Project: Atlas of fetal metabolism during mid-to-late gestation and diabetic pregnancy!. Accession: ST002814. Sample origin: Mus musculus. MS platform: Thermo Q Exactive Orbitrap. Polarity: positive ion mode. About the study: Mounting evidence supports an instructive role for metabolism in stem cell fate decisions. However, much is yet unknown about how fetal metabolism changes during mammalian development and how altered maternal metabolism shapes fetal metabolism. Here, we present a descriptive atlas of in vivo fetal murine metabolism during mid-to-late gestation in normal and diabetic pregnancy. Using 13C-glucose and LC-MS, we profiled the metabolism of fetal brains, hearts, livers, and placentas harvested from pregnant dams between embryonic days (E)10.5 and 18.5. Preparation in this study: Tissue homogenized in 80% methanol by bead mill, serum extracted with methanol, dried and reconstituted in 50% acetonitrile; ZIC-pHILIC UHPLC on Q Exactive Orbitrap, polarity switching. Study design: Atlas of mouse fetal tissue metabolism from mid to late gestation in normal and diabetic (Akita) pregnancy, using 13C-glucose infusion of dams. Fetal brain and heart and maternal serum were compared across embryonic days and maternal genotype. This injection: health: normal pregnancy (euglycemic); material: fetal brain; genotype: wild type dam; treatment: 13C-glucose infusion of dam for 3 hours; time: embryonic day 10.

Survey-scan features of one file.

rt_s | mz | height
536 | 142.0048 | 1.2e4
539 | 338.0757 | 1.3e5
539 | 293.0972 | 3.0e4
539 | 210.0608 | 2.5e4
539 | 248.0870 | 2.5e4
539 | 492.0072 | 1.7e4
539 | 198.1122 | 1.5e4
539 | 220.0813 | 1.4e4
539 | 223.0743 | 1.3e4
539 | 200.0189 | 1.1e4
539 | 618.5744 | 1.1e4
542 | 144.9820 | 1.3e5
542 | 335.0730 | 1.1e5
542 | 136.0617 | 8.7e4
542 | 203.0065 | 7.8e4
542 | 184.0241 | 6.3e4
542 | 146.9802 | 6.2e4
542 | 324.0584 | 6.1e4
542 | 618.4489 | 2.0e4
542 | 512.8600 | 1.8e4
542 | 244.0333 | 1.4e4
542 | 221.0169 | 7.6e3
545 | 116.0109 | 1.5e5
545 | 140.0106 | 1.5e5
545 | 279.0471 | 1.4e5
545 | 514.8366 | 1.0e5
545 | 400.8998 | 7.0e4
545 | 338.0853 | 6.8e4
545 | 629.8396 | 4.4e4
545 | 294.9374 | 4.3e4
545 | 392.9139 | 3.6e4
545 | 618.1990 | 3.6e4
545 | 653.7855 | 3.5e4
545 | 337.1151 | 2.8e4
545 | 626.8145 | 2.7e4
545 | 612.8124 | 2.3e4
545 | 409.9406 | 2.1e4
545 | 507.9179 | 1.9e4
545 | 218.1242 | 1.9e4
545 | 239.9245 | 1.7e4
545 | 311.9636 | 1.7e4
545 | 727.8171 | 1.6e4
545 | 490.8910 | 1.3e4
545 | 183.0400 | 1.1e4
545 | 605.8941 | 1.0e4
545 | 188.9575 | 1.0e4
545 | 422.8816 | 9.0e3
545 | 588.8672 | 8.9e3
545 | 734.7345 | 8.9e3
545 | 215.1636 | 8.3e3
545 | 434.8700 | 8.0e3
549 | 531.8631 | 9.8e4
549 | 218.9426 | 6.8e4
549 | 120.9662 | 5.2e4
549 | 618.0731 | 3.9e4
549 | 184.0480 | 3.1e4
549 | 244.0786 | 2.1e4
549 | 161.9925 | 2.0e4
549 | 710.7893 | 1.3e4
549 | 245.0327 | 1.3e4
549 | 636.7574 | 1.2e4
549 | 217.0817 | 1.2e4
549 | 498.8769 | 1.1e4
549 | 112.0508 | 1.0e4
552 | 438.8415 | 1.9e5
552 | 414.8833 | 1.5e5
552 | 198.0760 | 9.1e4
552 | 203.0524 | 7.9e4
552 | 74.0971 | 7.6e4
552 | 205.0817 | 5.8e4
552 | 414.8962 | 4.6e4
552 | 243.0260 | 4.3e4
552 | 528.8377 | 4.3e4
552 | 278.0630 | 4.2e4
552 | 430.8608 | 4.0e4
552 | 215.1022 | 3.4e4
552 | 536.8189 | 3.3e4
552 | 152.0705 | 3.2e4
552 | 184.0985 | 3.1e4
552 | 617.8226 | 3.1e4
552 | 658.7399 | 2.4e4
552 | 706.0824 | 2.1e4
552 | 190.0497 | 1.9e4
552 | 573.8188 | 1.6e4
552 | 450.0767 | 1.6e4
552 | 617.6974 | 1.5e4
552 | 671.7960 | 1.4e4
552 | 366.0802 | 1.1e4
552 | 280.0698 | 1.1e4
552 | 556.7927 | 1.0e4
552 | 264.1588 | 9.8e3
552 | 166.0497 | 8.4e3
556 | 171.0051 | 2.4e5
556 | 174.0153 | 1.2e5
556 | 336.8933 | 9.6e4
556 | 131.1179 | 9.5e4
556 | 188.0316 | 8.6e4
556 | 191.0418 | 4.5e4
556 | 617.9480 | 4.3e4
556 | 654.7686 | 3.7e4
556 | 133.1246 | 2.9e4
556 | 262.0401 | 2.9e4
556 | 249.0461 | 2.3e4
556 | 460.8234 | 2.3e4
556 | 246.0365 | 2.1e4
556 | 500.0221 | 2.1e4
556 | 263.0432 | 2.0e4
556 | 454.8153 | 2.0e4
556 | 634.7955 | 1.8e4
556 | 212.0324 | 1.8e4
556 | 491.8920 | 1.8e4
556 | 540.8330 | 1.7e4
556 | 706.3684 | 1.5e4
556 | 732.7719 | 1.4e4
556 | 281.0730 | 1.3e4
556 | 124.9998 | 1.1e4
556 | 558.8001 | 9.5e3
556 | 118.1004 | 8.1e3
556 | 557.8588 | 7.6e3
556 | 110.0603 | 7.4e3
559 | 353.9199 | 8.1e4
559 | 310.1124 | 7.8e4
559 | 261.0365 | 7.7e4
559 | 316.1327 | 5.5e4
559 | 192.9872 | 4.6e4
559 | 312.1193 | 4.6e4
559 | 267.0565 | 3.8e4
559 | 311.1159 | 3.8e4
559 | 313.1229 | 3.2e4
559 | 195.9972 | 2.7e4
559 | 436.8780 | 2.1e4
559 | 184.0354 | 1.8e4
559 | 318.1394 | 1.8e4
559 | 314.1264 | 1.8e4
559 | 676.7508 | 1.5e4
559 | 282.1000 | 1.5e4
559 | 289.0378 | 1.4e4
559 | 315.1292 | 1.3e4
559 | 278.9845 | 1.2e4
559 | 296.0112 | 1.1e4
559 | 308.0725 | 9.1e3
563 | 191.0661 | 1.7e5
563 | 256.9273 | 7.4e4
563 | 358.8752 | 6.6e4
563 | 212.1798 | 6.5e4
563 | 338.9009 | 3.4e4
563 | 273.0363 | 3.0e4
563 | 436.8649 | 2.6e4
563 | 357.9332 | 2.3e4
563 | 273.9538 | 2.3e4
563 | 291.0469 | 2.1e4
563 | 209.9926 | 2.0e4
563 | 205.1545 | 1.7e4
563 | 554.8158 | 1.7e4
563 | 373.9106 | 1.6e4
563 | 244.1174 | 1.4e4
563 | 308.0752 | 1.4e4
563 | 534.8561 | 1.1e4
563 | 256.8986 | 1.1e4
563 | 303.0468 | 1.0e4
566 | 278.9093 | 5.3e4
566 | 231.0107 | 3.1e4
566 | 665.0380 | 2.9e4
566 | 193.1333 | 1.8e4
566 | 478.8342 | 1.7e4
566 | 315.1852 | 1.6e4
566 | 160.1079 | 1.2e4
566 | 81.0175 | 7.6e3
566 | 104.0824 | 7.4e3
569 | 584.0878 | 2.0e5
569 | 226.0554 | 1.4e5
569 | 291.1294 | 1.4e5
569 | 590.1081 | 1.3e5
569 | 405.0086 | 1.2e5
569 | 586.0944 | 9.9e4
569 | 587.0978 | 9.2e4
569 | 104.1352 | 8.1e4
569 | 589.1047 | 6.3e4
569 | 337.1710 | 4.6e4
569 | 104.1183 | 4.2e4
569 | 589.0431 | 3.0e4
569 | 343.1915 | 2.7e4
569 | 186.0160 | 2.7e4
569 | 408.0182 | 1.8e4
569 | 595.0640 | 1.7e4
569 | 668.0479 | 1.6e4
569 | 671.0579 | 1.5e4
569 | 591.0505 | 1.3e4
569 | 333.0582 | 1.2e4
569 | 246.9847 | 1.1e4
569 | 173.1169 | 9.1e3
569 | 188.0917 | 7.6e3
573 | 212.0907 | 2.1e5
573 | 422.0352 | 1.1e5
573 | 212.1310 | 8.0e4
573 | 318.1767 | 2.6e4
573 | 143.1178 | 2.2e4
573 | 105.1044 | 1.9e4
573 | 410.0255 | 1.4e4
573 | 365.2062 | 1.4e4
573 | 427.0520 | 1.3e4
573 | 262.1433 | 1.0e4
573 | 225.1230 | 6.6e3
576 | 725.9244 | 7.8e4
576 | 605.9790 | 7.0e4
576 | 104.1091 | 6.8e4
576 | 104.1113 | 3.8e4
576 | 823.9010 | 2.9e4
576 | 427.0945 | 2.1e4
576 | 416.1113 | 1.7e4
576 | 647.9350 | 1.6e4
576 | 425.0451 | 1.5e4
576 | 104.0992 | 1.4e4
576 | 630.9569 | 1.3e4
576 | 224.1280 | 1.1e4
576 | 423.1824 | 1.1e4
576 | 621.5691 | 1.1e4
576 | 157.0857 | 9.9e3
576 | 158.0962 | 9.5e3
576 | 333.0859 | 8.5e3
576 | 839.8794 | 7.9e3
579 | 511.0122 | 1.7e5
579 | 212.0148 | 1.6e5
579 | 529.9694 | 1.3e5
579 | 513.0189 | 1.2e5
579 | 525.0288 | 1.2e5
579 | 529.9851 | 9.9e4
579 | 627.9472 | 8.0e4
579 | 265.1113 | 8.0e4
579 | 104.0786 | 7.1e4
579 | 364.0644 | 7.0e4
579 | 242.6415 | 5.0e4
579 | 546.9980 | 4.3e4
579 | 574.0077 | 3.9e4
579 | 576.0146 | 2.8e4
579 | 747.9069 | 2.5e4
579 | 348.0694 | 2.2e4
579 | 538.0826 | 1.7e4
579 | 532.9774 | 1.6e4
579 | 567.9690 | 1.4e4
579 | 741.9020 | 1.4e4
579 | 143.1066 | 1.3e4
579 | 643.9254 | 1.2e4
579 | 719.0896 | 1.2e4
579 | 621.1932 | 1.1e4
579 | 213.1232 | 8.9e3
579 | 232.1176 | 8.6e3
583 | 180.0605 | 1.1e5
583 | 135.0481 | 7.7e4
583 | 136.0514 | 7.3e4
583 | 199.0324 | 7.1e4
583 | 222.1081 | 6.7e4
583 | 280.1134 | 5.2e4
583 | 212.0647 | 5.0e4
583 | 240.1419 | 4.7e4
583 | 159.0399 | 4.5e4
583 | 200.0356 | 3.3e4
583 | 281.1168 | 2.9e4
583 | 223.1112 | 2.7e4
583 | 319.1130 | 2.6e4
583 | 586.9755 | 2.1e4
583 | 221.1489 | 1.9e4
583 | 160.0432 | 1.9e4
583 | 224.1153 | 1.8e4
583 | 137.0548 | 1.7e4
583 | 282.1203 | 1.7e4
583 | 201.0394 | 1.6e4
583 | 183.0399 | 1.4e4
583 | 161.0466 | 1.4e4
583 | 534.9858 | 1.0e4
583 | 394.1886 | 9.7e3
586 | 212.1760 | 1.4e5
586 | 278.0630 | 1.2e5
586 | 375.1138 | 1.1e5
586 | 262.0501 | 8.9e4
586 | 284.0831 | 7.0e4
586 | 261.0366 | 6.9e4
586 | 283.0184 | 5.0e4
586 | 281.0731 | 4.5e4
586 | 279.0665 | 4.0e4
586 | 225.0156 | 3.6e4
586 | 744.0814 | 3.3e4
586 | 280.0698 | 3.2e4
586 | 243.0260 | 3.1e4
586 | 264.0468 | 2.9e4
586 | 262.0402 | 2.5e4
586 | 710.0770 | 2.2e4
586 | 282.0765 | 1.9e4
586 | 231.0359 | 1.7e4
586 | 621.4441 | 1.7e4
586 | 286.0282 | 1.5e4
586 | 263.0432 | 1.4e4
586 | 273.1475 | 1.4e4
586 | 228.0259 | 1.3e4
586 | 249.0460 | 1.2e4
586 | 187.0964 | 8.3e3
586 | 370.2330 | 7.7e3
586 | 184.1331 | 6.9e3
590 | 243.0737 | 1.3e5
590 | 289.0384 | 2.6e4
590 | 172.0967 | 2.2e4
590 | 551.9514 | 1.6e4
590 | 214.9707 | 1.5e4
590 | 397.1644 | 1.2e4
590 | 73.0652 | 1.0e4
593 | 304.1609 | 2.4e5
593 | 277.1024 | 5.6e4
593 | 117.1024 | 4.9e4
593 | 475.2023 | 3.1e4
593 | 206.1521 | 3.1e4
593 | 265.0557 | 2.1e4
593 | 290.1450 | 1.8e4
593 | 287.0868 | 1.5e4
593 | 116.1072 | 1.2e4
593 | 290.0718 | 1.1e4
593 | 617.1775 | 1.0e4
593 | 351.0680 | 9.9e3
593 | 190.1437 | 7.7e3
596 | 327.0791 | 2.2e5
596 | 408.1604 | 1.5e5
596 | 350.1549 | 1.2e5
596 | 212.0112 | 1.1e5
596 | 343.0531 | 5.0e4
596 | 336.1393 | 3.5e4
596 | 538.1669 | 2.4e4
596 | 203.1390 | 2.3e4
596 | 380.1295 | 2.3e4
596 | 298.1368 | 1.6e4
600 | 290.0977 | 4.2e4
600 | 203.0725 | 3.8e4
600 | 404.0245 | 3.7e4
600 | 203.1600 | 2.7e4
600 | 203.1180 | 2.5e4
600 | 328.9944 | 1.8e4
600 | 187.0001 | 1.6e4
600 | 308.1080 | 1.6e4
600 | 118.0511 | 1.0e4
600 | 137.1324 | 9.9e3
600 | 478.8342 | 9.9e3
600 | 201.1234 | 8.7e3
600 | 115.0755 | 8.5e3
600 | 256.8985 | 7.2e3
603 | 142.9480 | 1.2e5
603 | 192.0501 | 1.1e5
603 | 240.9246 | 5.5e4
603 | 204.1473 | 5.0e4
603 | 218.9839 | 4.7e4
603 | 300.9831 | 3.1e4
603 | 262.1387 | 2.6e4
603 | 262.9065 | 2.2e4
603 | 260.0101 | 2.0e4
603 | 316.9605 | 2.0e4
603 | 300.8911 | 1.9e4
603 | 380.8571 | 1.6e4
603 | 379.9152 | 1.5e4
603 | 297.9161 | 1.3e4
603 | 436.8652 | 1.3e4
603 | 275.9341 | 1.2e4
603 | 291.0819 | 9.8e3
603 | 322.9647 | 9.1e3
603 | 156.0699 | 9.0e3
603 | 395.8923 | 7.8e3
607 | 257.1531 | 1.1e5
607 | 340.0801 | 3.7e4
607 | 203.1833 | 2.8e4
607 | 395.0860 | 2.1e4
607 | 164.9298 | 2.0e4
607 | 330.0723 | 1.8e4
607 | 156.0975 | 9.9e3
607 | 204.0075 | 8.5e3
607 | 354.0352 | 8.0e3
607 | 188.0917 | 7.3e3
607 | 204.0865 | 6.3e3
610 | 746.0970 | 5.9e4
610 | 158.9219 | 1.8e4
610 | 189.1346 | 1.2e4
610 | 134.1175 | 1.2e4
610 | 177.9574 | 8.7e3
610 | 128.9535 | 6.9e3
614 | 238.0375 | 3.8e4
614 | 537.0982 | 1.3e4
614 | 710.2201 | 1.1e4
614 | 156.0555 | 1.1e4
614 | 104.0593 | 9.7e3
614 | 171.0881 | 9.0e3
614 | 288.2527 | 8.9e3
614 | 225.1228 | 8.5e3
617 | 315.1578 | 1.9e5
617 | 212.0143 | 1.3e5
617 | 172.1160 | 7.2e4
617 | 250.0505 | 6.0e4
617 | 308.0819 | 4.6e4
617 | 382.1998 | 3.8e4
617 | 590.0884 | 3.7e4
617 | 342.2015 | 3.3e4
617 | 669.0781 | 3.2e4
617 | 749.0799 | 3.0e4
617 | 651.1111 | 3.0e4
617 | 657.1229 | 3.0e4
617 | 332.0530 | 2.7e4
